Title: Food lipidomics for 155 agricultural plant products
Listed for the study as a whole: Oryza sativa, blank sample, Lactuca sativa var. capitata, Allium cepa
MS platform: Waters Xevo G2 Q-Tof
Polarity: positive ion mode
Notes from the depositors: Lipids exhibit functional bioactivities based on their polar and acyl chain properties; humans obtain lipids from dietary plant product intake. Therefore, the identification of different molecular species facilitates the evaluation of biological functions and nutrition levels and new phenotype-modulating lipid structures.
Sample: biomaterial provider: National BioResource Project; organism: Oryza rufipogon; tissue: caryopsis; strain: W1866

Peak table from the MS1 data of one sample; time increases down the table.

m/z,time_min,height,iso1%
187.1321,14.24,7.4e2,-
115.0831,14.24,6.7e2,-
243.1261,14.24,6.6e2,-
215.1274,14.25,1.2e3,-
137.0975,14.25,7.6e2,-
149.0272,14.25,8.6e2,-
181.1286,14.25,8.2e2,-
201.1114,14.25,7.4e2,-
262.1601,14.26,1.1e3,-
195.1313,14.26,7.8e2,-
225.1132,14.27,1.2e3,-
253.1456,14.27,1.2e3,-
225.1524,14.27,6.4e2,-
213.1165,14.28,8.1e2,-
187.0968,14.28,1.2e3,-
197.1167,14.28,1.1e3,-
253.1793,14.28,6.8e2,-
316.1702,14.28,5.9e2,-
243.1217,14.28,5.9e2,-
153.0956,14.28,8.0e2,-
271.1578,14.28,7.5e2,-
193.1226,14.28,7.1e2,-
225.1903,14.28,6.3e2,-
139.0791,14.28,5.9e2,-
279.1652,14.29,9.6e2,-
195.1231,14.29,6.7e2,-
199.1321,14.29,6.4e2,-
288.1782,14.30,9.8e2,-
237.1812,14.30,9.3e2,-
246.1700,14.30,8.5e2,-
227.2024,14.31,1.1e3,-
260.1501,14.31,1.1e3,-
245.1364,14.31,9.9e2,-
251.1816,14.31,9.3e2,-
272.1521,14.31,7.2e2,-
171.1493,14.31,1.1e3,-
253.1438,14.31,1.1e3,-
239.1303,14.31,9.9e2,-
195.1029,14.32,6.6e2,-
274.1639,14.32,1.2e3,-
